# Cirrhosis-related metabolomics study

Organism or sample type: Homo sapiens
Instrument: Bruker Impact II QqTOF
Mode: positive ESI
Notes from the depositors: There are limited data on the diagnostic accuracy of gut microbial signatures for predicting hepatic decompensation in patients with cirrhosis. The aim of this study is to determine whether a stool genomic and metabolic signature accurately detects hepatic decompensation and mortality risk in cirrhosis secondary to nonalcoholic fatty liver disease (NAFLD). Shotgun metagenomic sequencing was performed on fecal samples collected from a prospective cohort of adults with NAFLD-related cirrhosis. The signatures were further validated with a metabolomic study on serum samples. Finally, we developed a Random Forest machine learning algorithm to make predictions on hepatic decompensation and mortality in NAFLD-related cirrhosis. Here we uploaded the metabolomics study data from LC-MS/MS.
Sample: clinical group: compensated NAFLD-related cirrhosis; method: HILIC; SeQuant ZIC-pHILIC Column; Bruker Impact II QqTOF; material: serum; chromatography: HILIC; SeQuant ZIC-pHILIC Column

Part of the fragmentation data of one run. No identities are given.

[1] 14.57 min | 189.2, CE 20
84.1	100
130.1	52
189.2	16

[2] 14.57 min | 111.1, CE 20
82.1	100

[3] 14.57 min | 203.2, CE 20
70.1	100
116.1	56
203.2	55
71.1	49
88.1	32

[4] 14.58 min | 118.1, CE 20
118.1	100

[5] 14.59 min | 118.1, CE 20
118.1	100

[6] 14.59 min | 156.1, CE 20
110.1	100
83.1	21
93.0	10
156.1	9
82.1	8
99.0	7
111.1	7
95.1	7

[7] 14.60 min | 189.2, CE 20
84.1	100
130.1	33
189.2	16

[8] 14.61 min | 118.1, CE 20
118.1	100

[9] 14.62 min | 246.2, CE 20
246.2	100
88.1	23

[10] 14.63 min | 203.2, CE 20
70.1	100
203.2	52
116.1	50
71.1	45
88.1	43
158.1	20

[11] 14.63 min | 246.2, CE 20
246.2	100

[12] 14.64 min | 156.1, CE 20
110.1	100
83.1	28
95.1	11
93.0	10
156.1	9
82.1	9
111.1	7
99.0	6

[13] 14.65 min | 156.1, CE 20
110.1	100
83.1	24
93.0	12
82.1	11
95.1	11
99.0	10
156.1	9
111.1	6

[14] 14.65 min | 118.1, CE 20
118.1	100

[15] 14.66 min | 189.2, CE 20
84.1	100
130.1	25
189.2	20

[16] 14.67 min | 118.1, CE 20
118.1	100

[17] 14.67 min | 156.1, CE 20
110.1	100
83.1	24
93.0	20
95.1	14
156.1	10
111.1	9
82.1	9

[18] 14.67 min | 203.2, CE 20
70.1	100
203.2	56
116.1	51
71.1	44
88.1	35

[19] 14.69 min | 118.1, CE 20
118.1	100

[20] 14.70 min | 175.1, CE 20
84.1	100
130.1	35

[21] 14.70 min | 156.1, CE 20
110.1	100
83.1	23
93.0	16
82.1	13
156.1	11
95.1	9
111.1	7
99.0	6

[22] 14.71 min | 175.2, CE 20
84.1	100
130.1	28

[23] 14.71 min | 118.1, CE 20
118.1	100

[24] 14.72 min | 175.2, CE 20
84.1	100

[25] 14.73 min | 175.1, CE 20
84.1	100

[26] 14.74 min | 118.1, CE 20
118.1	100

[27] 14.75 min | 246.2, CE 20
246.2	100
102.1	27

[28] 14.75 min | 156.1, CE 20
110.1	100
83.1	24
93.0	12
156.1	10
95.1	8
82.1	7
99.0	6
111.1	6

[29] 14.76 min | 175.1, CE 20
84.1	100

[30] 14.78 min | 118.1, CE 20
118.1	100

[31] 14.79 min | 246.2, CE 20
246.2	100

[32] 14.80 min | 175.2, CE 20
84.1	100
130.1	32

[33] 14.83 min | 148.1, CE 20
84.0	100

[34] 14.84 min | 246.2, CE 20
246.2	100
88.1	23

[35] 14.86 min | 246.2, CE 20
246.2	100
106.1	24

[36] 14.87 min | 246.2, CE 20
246.2	100

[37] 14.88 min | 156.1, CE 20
110.1	100
83.1	28
93.0	12
82.1	10
95.1	10
99.0	6

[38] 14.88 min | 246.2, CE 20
246.2	100
88.1	22

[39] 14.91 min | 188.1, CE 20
84.1	100
130.1	47

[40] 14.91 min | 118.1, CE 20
118.1	100

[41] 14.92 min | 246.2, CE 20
246.2	100
88.1	29
228.2	24

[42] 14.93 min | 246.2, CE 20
246.2	100
88.1	40

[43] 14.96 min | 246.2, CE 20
246.2	100

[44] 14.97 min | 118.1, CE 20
118.1	100

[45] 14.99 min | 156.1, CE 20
110.1	100
83.1	20
82.1	12
93.0	10
99.0	9
95.1	9
156.1	6
111.1	6

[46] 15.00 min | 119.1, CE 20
118.1	100

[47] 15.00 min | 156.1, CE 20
110.1	100
83.1	28
156.1	12
82.1	11
99.0	10
93.0	10
95.1	9

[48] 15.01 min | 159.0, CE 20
99.0	100

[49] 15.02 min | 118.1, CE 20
118.1	100

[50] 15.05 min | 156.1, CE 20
110.1	100
83.1	26
99.0	12
95.1	10
93.0	9
156.1	8
111.1	8
82.1	7

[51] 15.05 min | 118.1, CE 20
118.1	100
72.1	34

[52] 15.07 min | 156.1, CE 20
110.1	100
83.1	24
93.0	14
82.1	12
111.1	11
95.1	9
156.1	8
99.0	7

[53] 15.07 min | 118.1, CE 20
118.1	100

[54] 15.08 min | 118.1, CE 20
118.1	100

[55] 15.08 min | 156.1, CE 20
110.1	100
83.1	23
99.0	13
93.0	12
95.1	11
156.1	10

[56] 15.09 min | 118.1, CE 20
118.1	100

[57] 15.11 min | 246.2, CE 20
246.2	100
88.1	25

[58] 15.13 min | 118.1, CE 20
118.1	100

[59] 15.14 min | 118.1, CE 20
118.1	100

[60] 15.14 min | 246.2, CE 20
246.2	100
228.2	25
